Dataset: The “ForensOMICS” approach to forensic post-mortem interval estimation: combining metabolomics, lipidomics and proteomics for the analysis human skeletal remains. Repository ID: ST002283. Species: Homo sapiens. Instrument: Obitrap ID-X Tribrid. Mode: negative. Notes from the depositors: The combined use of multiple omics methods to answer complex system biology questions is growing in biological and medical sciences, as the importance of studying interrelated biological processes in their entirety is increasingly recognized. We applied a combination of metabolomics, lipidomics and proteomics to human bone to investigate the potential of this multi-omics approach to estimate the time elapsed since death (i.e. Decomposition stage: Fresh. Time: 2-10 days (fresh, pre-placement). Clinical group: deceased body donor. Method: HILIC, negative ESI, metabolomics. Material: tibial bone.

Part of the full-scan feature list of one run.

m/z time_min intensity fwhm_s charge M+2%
432.992 1.54 3.2e4 8 - -
1109.020 1.55 4.1e4 4 - -
364.966 1.56 9.3e4 5 - -
926.444 1.56 3.3e4 3 - -
1117.519 1.56 3.2e4 4 2 -
434.989 1.57 4.1e4 3 - -
1061.487 1.57 3.5e4 3 - -
386.968 1.58 1.5e5 6 - -
426.964 1.58 4.9e4 5 - -
585.325 1.58 3.4e4 4 - -
925.442 1.59 5.2e4 8 - -
389.094 1.59 5.0e4 5 - -
907.422 1.59 4.2e4 2 - -
355.110 1.59 3.7e4 5 - -
983.455 1.59 3.6e4 7 - -
375.125 1.60 4.0e4 4 - -
596.277 1.60 3.8e4 3 - -
399.125 1.60 3.3e4 3 - -
637.323 1.61 1.4e5 10 1 -
490.098 1.61 5.9e4 5 - -
821.415 1.61 4.5e4 3 - -
579.161 1.62 1.2e5 9 - -
487.305 1.62 1.1e5 9 - -
709.355 1.62 7.1e4 9 - -
798.424 1.62 6.7e4 8 - -
473.289 1.62 6.7e4 5 - -
437.178 1.62 6.2e4 5 - -
455.189 1.62 5.7e4 5 - -
604.184 1.62 5.4e4 5 - -
756.317 1.62 5.1e4 5 - -
750.341 1.62 4.5e4 5 - -
651.200 1.62 4.4e4 3 - -
764.357 1.62 4.2e4 5 - -
873.607 1.62 3.5e4 7 - -
1041.500 1.62 3.4e4 5 - -
920.446 1.62 3.3e4 3 - -
604.221 1.63 1.6e5 3 - -
661.243 1.63 1.2e5 2 - -
555.202 1.63 1.1e5 4 - -
710.312 1.63 9.3e4 5 - -
553.186 1.63 9.1e4 2 - -
610.243 1.63 9.1e4 2 - -
476.960 1.63 9.0e4 5 - -
595.274 1.63 8.2e4 8 - -
513.193 1.63 7.2e4 5 - -
791.369 1.63 6.8e4 3 - -
697.313 1.63 6.6e4 4 - -
835.394 1.63 6.6e4 4 - -
420.990 1.63 6.5e4 3 - -
970.461 1.63 6.3e4 6 - -
495.183 1.63 6.1e4 3 - -
625.243 1.63 5.9e4 2 - -
403.287 1.63 5.6e4 8 - -
549.165 1.63 5.6e4 5 - -
612.258 1.63 5.3e4 5 - -
638.240 1.63 5.3e4 3 - -
814.374 1.63 4.9e4 4 - -
921.424 1.63 4.1e4 5 - -
851.427 1.63 3.9e4 6 - -
548.939 1.64 1.7e5 2 - -
498.180 1.64 1.5e5 3 - -
539.206 1.64 1.5e5 3 - -
541.222 1.64 1.5e5 4 - -
421.297 1.64 1.3e5 5 - -
540.190 1.64 1.3e5 4 - -
496.164 1.64 1.1e5 4 - -
526.174 1.64 1.1e5 3 - -
482.149 1.64 1.1e5 3 - -
747.339 1.64 1.0e5 2 - -
611.227 1.64 1.0e5 3 - -
439.194 1.64 1.0e5 6 - -
595.232 1.64 1.0e5 4 - -
454.154 1.64 9.8e4 3 - -
638.274 1.64 9.2e4 3 - -
569.217 1.64 9.1e4 4 - -
399.111 1.64 9.0e4 2 - -
640.254 1.64 8.6e4 3 - -
709.312 1.64 8.2e4 4 - -
669.318 1.64 8.1e4 2 - -
645.245 1.64 7.9e4 5 - -
441.122 1.64 7.7e4 3 - -
579.201 1.64 7.6e4 2 - -
429.122 1.64 7.4e4 2 - -
608.260 1.64 6.9e4 5 - -
607.232 1.64 6.8e4 2 - -
662.105 1.64 6.6e4 4 - -
499.214 1.64 6.4e4 5 - -
551.206 1.64 6.3e4 3 - -
567.201 1.64 6.1e4 3 - -
637.293 1.64 5.8e4 2 - -
639.310 1.64 5.6e4 4 - -
622.280 1.64 5.3e4 6 - -
712.365 1.64 5.2e4 4 - -
681.282 1.64 5.1e4 3 - -
707.335 1.64 4.8e4 4 - -
501.360 1.64 4.5e4 4 - -
500.196 1.64 4.5e4 4 - -
552.189 1.64 4.4e4 4 - -
831.397 1.64 4.4e4 8 - -
479.248 1.64 3.2e4 3 - -
581.216 1.65 1.6e5 3 - -
470.185 1.65 1.5e5 3 - -
567.238 1.65 1.5e5 4 - -
583.231 1.65 1.3e5 4 - -
484.164 1.65 1.2e5 3 - -
597.248 1.65 1.2e5 4 - -
469.153 1.65 1.2e5 4 - -
640.291 1.65 1.1e5 3 - -
468.169 1.65 1.1e5 4 - -
455.137 1.65 1.0e5 4 - -
383.117 1.65 9.9e4 3 - -
457.204 1.65 9.8e4 4 - -
527.208 1.65 9.6e4 4 - -
666.269 1.65 9.3e4 5 - -
428.176 1.65 9.0e4 5 - -
443.138 1.65 8.8e4 3 - -
712.101 1.65 8.6e4 4 - -
411.111 1.65 8.5e4 2 - -
458.186 1.65 8.5e4 4 - -
425.127 1.65 8.3e4 2 - -
513.229 1.65 8.3e4 5 - -
624.261 1.65 8.2e4 2 - -
659.289 1.65 8.0e4 3 - -
397.132 1.65 7.9e4 4 - -
703.313 1.65 7.9e4 3 - -
667.110 1.65 7.8e4 3 - -
579.238 1.65 7.7e4 3 - -
681.320 1.65 7.6e4 7 - -
609.248 1.65 7.6e4 2 - -
547.250 1.65 7.6e4 8 - -
668.285 1.65 7.4e4 3 - -
511.213 1.65 7.4e4 5 - -
677.324 1.65 7.0e4 5 - -
509.234 1.65 7.0e4 8 - -
440.175 1.65 6.7e4 4 - -
786.378 1.65 6.5e4 5 - -
598.281 1.65 6.2e4 8 - -
494.184 1.65 6.0e4 4 - -
485.148 1.65 6.0e4 3 - -
415.143 1.65 6.0e4 2 - -
486.180 1.65 5.8e4 3 - -
606.288 1.65 5.4e4 5 - -
707.297 1.65 5.1e4 4 - -
571.234 1.65 4.9e4 4 - -
411.200 1.65 4.9e4 16 - -
621.298 1.65 4.2e4 8 - -
586.282 1.65 4.1e4 6 - -
441.209 1.66 1.7e5 3 - -
484.201 1.66 1.7e5 4 - -
496.201 1.66 1.7e5 4 1 -
555.238 1.66 1.5e5 4 - -
411.148 1.66 1.4e5 4 - -
548.018 1.66 1.4e5 4 - -
442.191 1.66 1.4e5 3 - -
526.209 1.66 1.4e5 4 - -
439.142 1.66 1.3e5 4 - -
538.211 1.66 1.2e5 4 - -
483.219 1.66 1.2e5 5 - -
527.244 1.66 1.2e5 5 - -
453.158 1.66 1.1e5 2 - -
490.229 1.66 1.1e5 7 - -
457.153 1.66 1.1e5 4 - -
483.169 1.66 1.1e5 3 - -
429.159 1.66 9.8e4 2 - -
485.235 1.66 9.8e4 4 - -
455.174 1.66 9.1e4 4 - -
459.220 1.66 9.0e4 4 - -
510.216 1.66 9.0e4 6 - -
541.260 1.66 8.8e4 6 - -
455.225 1.66 8.5e4 7 - -
667.339 1.66 8.3e4 7 - -
481.204 1.66 8.1e4 6 - -
453.209 1.66 8.0e4 6 - -
570.288 1.66 7.9e4 6 - -
565.221 1.66 7.8e4 3 - -
583.270 1.66 7.4e4 4 - -
667.306 1.66 7.3e4 8 - -
397.220 1.66 6.8e4 8 - -
357.139 1.66 6.7e4 4 - -
370.085 1.66 6.4e4 2 - -
507.218 1.66 6.3e4 4 - -
479.224 1.66 6.2e4 6 - -
409.220 1.66 6.2e4 3 - -
693.319 1.66 6.1e4 6 - -
623.315 1.66 6.1e4 8 - -
354.090 1.66 6.1e4 2 - -
611.264 1.66 6.1e4 4 - -
723.328 1.66 6.0e4 5 - -
582.251 1.66 5.9e4 5 - -
607.274 1.66 5.9e4 2 - -
653.326 1.66 5.9e4 9 - -
400.182 1.66 5.7e4 7 - -
640.328 1.66 5.5e4 11 - -
679.339 1.66 5.3e4 4 - -
665.325 1.66 5.1e4 9 - -
608.303 1.66 4.8e4 2 - -
578.255 1.66 4.8e4 4 - -
381.189 1.66 4.6e4 4 - -
641.327 1.66 4.4e4 8 - -
523.212 1.66 4.3e4 4 - -
708.365 1.66 4.2e4 5 - -
566.256 1.66 4.2e4 6 - -
515.245 1.66 3.9e4 3 - -
396.187 1.67 1.6e5 6 - -
369.226 1.67 1.5e5 5 - -
497.234 1.67 1.5e5 5 - -
456.207 1.67 1.3e5 4 - -
356.106 1.67 1.3e5 3 - -
407.167 1.67 1.3e5 5 - -
469.240 1.67 1.2e5 5 - -
425.163 1.67 1.1e5 3 - -
465.208 1.67 1.1e5 5 - -
539.244 1.67 1.1e5 4 - -
655.054 1.67 1.1e5 3 - -
624.296 1.67 9.8e4 5 - -
498.217 1.67 9.8e4 4 - -
582.287 1.67 9.6e4 6 - -
569.254 1.67 9.6e4 4 - -
412.182 1.67 9.5e4 5 - -
382.171 1.67 9.4e4 7 - -
414.197 1.67 9.4e4 7 - -
438.197 1.67 8.6e4 8 - -
471.169 1.67 8.4e4 4 - -
493.240 1.67 8.4e4 7 - -
552.277 1.67 8.0e4 5 - -
568.272 1.67 7.7e4 7 - -
573.361 1.67 7.7e4 4 - -
553.260 1.67 7.7e4 6 - -
425.214 1.67 7.6e4 4 - -
495.219 1.67 7.4e4 7 - -
540.278 1.67 7.1e4 3 - -
566.291 1.67 6.5e4 8 - -
564.276 1.67 6.4e4 11 - -
518.223 1.67 6.4e4 7 - -
666.307 1.67 6.3e4 4 - -
465.245 1.67 6.3e4 5 - -
431.189 1.67 6.2e4 6 - -
471.257 1.67 6.2e4 11 - -
371.155 1.67 6.1e4 5 - -
473.235 1.67 6.0e4 11 - -
596.266 1.67 6.0e4 4 - -
356.192 1.67 5.9e4 7 - -
542.257 1.67 5.9e4 5 - -
651.308 1.67 5.8e4 2 - -
365.195 1.67 5.6e4 7 - -
683.334 1.67 5.6e4 4 - -
538.262 1.67 5.6e4 4 - -
424.182 1.67 5.4e4 7 - -
398.166 1.67 5.3e4 7 - -
443.174 1.67 5.1e4 4 - -
554.256 1.67 5.1e4 7 - -
581.254 1.67 5.0e4 4 - -
383.155 1.67 4.9e4 2 - -
521.234 1.67 4.8e4 5 - -
372.187 1.67 4.8e4 6 - -
481.152 1.67 4.8e4 4 - -
567.276 1.67 4.3e4 8 - -
410.203 1.68 1.5e5 8 - -
467.224 1.68 1.4e5 5 - -
525.266 1.68 1.2e5 8 1 -
368.192 1.68 1.2e5 5 - -
499.250 1.68 1.1e5 5 - -
384.187 1.68 1.0e5 4 - -
427.179 1.68 1.0e5 3 - -
367.211 1.68 9.9e4 5 - -
370.171 1.68 9.8e4 4 - -
439.229 1.68 9.5e4 5 - -
470.223 1.68 9.4e4 7 - -
555.276 1.68 8.8e4 5 - -
481.240 1.68 8.6e4 11 - -
442.229 1.68 8.6e4 8 - -
454.191 1.68 8.4e4 3 - -
370.208 1.68 7.8e4 9 - -
681.356 1.68 7.8e4 7 - -
385.171 1.68 7.8e4 4 - -
424.965 1.68 7.1e4 5 - -
444.208 1.68 7.0e4 6 - -
355.247 1.68 7.0e4 5 - -
604.110 1.68 6.9e4 4 - -
453.245 1.68 6.9e4 5 - -
422.202 1.68 6.8e4 5 - -
525.229 1.68 6.8e4 6 - -
500.233 1.68 6.8e4 4 - -
377.232 1.68 6.7e4 8 - -
357.263 1.68 6.5e4 5 - -
410.166 1.68 6.5e4 8 - -
483.256 1.68 6.4e4 10 - -
594.287 1.68 6.2e4 7 - -
427.230 1.68 6.2e4 6 - -
436.181 1.68 6.2e4 4 - -
543.276 1.68 6.1e4 8 - -
367.160 1.68 6.0e4 10 - -
591.302 1.68 5.9e4 6 - -
649.328 1.68 5.8e4 5 - -
626.313 1.68 5.8e4 5 - -
655.341 1.68 5.7e4 7 - -
556.272 1.68 5.7e4 4 - -
563.244 1.68 5.6e4 5 - -
361.150 1.68 5.6e4 10 - -
513.267 1.68 5.6e4 14 - -
620.301 1.68 5.5e4 7 - -
627.309 1.68 5.3e4 5 - -
354.176 1.68 5.3e4 7 - -
486.218 1.68 5.3e4 4 - -
738.377 1.68 5.3e4 8 - -
383.205 1.68 5.2e4 7 - -
544.271 1.68 5.1e4 7 - -
565.259 1.68 4.8e4 5 - -
395.191 1.68 4.7e4 8 - -
711.367 1.68 4.4e4 3 - -
469.189 1.68 4.4e4 4 - -
411.236 1.68 4.3e4 4 - -
379.160 1.68 4.2e4 3 - -
446.224 1.68 3.9e4 5 - -
407.204 1.68 3.7e4 12 - -
380.975 1.69 1.7e5 5 - -
440.213 1.69 1.6e5 5 - -
654.106 1.69 1.4e5 4 - -
511.250 1.69 1.4e5 7 - -
495.255 1.69 1.3e5 6 - -
355.161 1.69 1.3e5 6 - -
426.197 1.69 1.1e5 8 - -
416.213 1.69 9.8e4 7 - -
539.281 1.69 9.5e4 5 - -
523.250 1.69 8.5e4 6 - -
428.213 1.69 8.5e4 9 - -
471.220 1.69 8.3e4 5 - -
430.229 1.69 8.0e4 7 - -
484.239 1.69 7.9e4 4 - -
529.261 1.69 7.8e4 6 - -
452.213 1.69 7.8e4 8 - -
527.282 1.69 7.7e4 7 - -
494.969 1.69 7.6e4 5 - -
515.282 1.69 7.6e4 5 - -
363.142 1.69 7.6e4 7 - -
415.181 1.69 7.5e4 6 - -
584.302 1.69 7.5e4 5 - -
408.187 1.69 6.8e4 8 - -
375.216 1.69 6.6e4 5 - -
521.270 1.69 6.4e4 5 - -
596.303 1.69 6.4e4 9 - -
547.277 1.69 6.2e4 5 - -
569.331 1.69 6.1e4 6 - -
741.140 1.69 5.9e4 4 - -
541.298 1.69 5.9e4 8 - -
370.121 1.69 5.8e4 5 - -
600.333 1.69 5.8e4 4 - -
352.219 1.69 5.8e4 4 - -
736.362 1.69 5.7e4 7 - -
610.318 1.69 5.7e4 7 - -
355.211 1.69 5.6e4 5 - -
468.207 1.69 5.4e4 8 - -
439.179 1.69 5.2e4 4 - -
400.218 1.69 5.2e4 11 - -
434.179 1.69 5.2e4 4 - -
387.187 1.69 4.8e4 11 - -
366.177 1.69 4.7e4 5 - -
352.197 1.69 4.6e4 10 - -
571.308 1.69 4.6e4 8 - -
467.262 1.69 4.4e4 16 - -
476.213 1.69 4.4e4 7 - -
600.299 1.69 4.3e4 9 - -
421.185 1.69 4.2e4 5 - -
386.203 1.69 4.2e4 11 - -
497.271 1.70 1.0e5 11 - -
357.176 1.70 8.1e4 7 - -
383.192 1.70 7.6e4 11 - -
537.266 1.70 7.3e4 8 - -
461.199 1.70 6.2e4 2 - -
634.318 1.70 5.9e4 7 - -
447.221 1.70 5.6e4 5 - -
413.201 1.70 5.5e4 9 - -
419.189 1.70 4.9e4 5 - -
534.219 1.70 4.7e4 3 - -
642.344 1.70 4.2e4 8 - -
606.322 1.70 4.0e4 8 - -
354.213 1.70 3.7e4 6 - -
451.196 1.70 3.4e4 7 - -
424.218 1.71 1.5e5 9 - -
522.982 1.71 1.1e5 5 - -
392.975 1.71 1.0e5 5 - -
454.229 1.71 9.5e4 8 - -
390.161 1.71 8.7e4 5 - -
569.292 1.71 8.5e4 5 - -
445.205 1.71 8.2e4 7 - -
511.286 1.71 8.0e4 7 - -
380.192 1.71 7.9e4 8 - -
509.271 1.71 7.4e4 12 - -
362.167 1.71 7.1e4 4 - -
609.417 1.71 7.0e4 6 - -
468.968 1.71 6.3e4 2 - -
507.255 1.71 6.3e4 8 - -
433.205 1.71 6.1e4 5 - -
394.207 1.71 5.8e4 4 - -
441.195 1.71 5.5e4 7 - -
625.329 1.71 5.4e4 5 - -
459.184 1.71 5.1e4 4 - -
405.210 1.71 4.9e4 9 - -
381.263 1.71 4.9e4 8 - -
359.221 1.71 4.9e4 6 - -
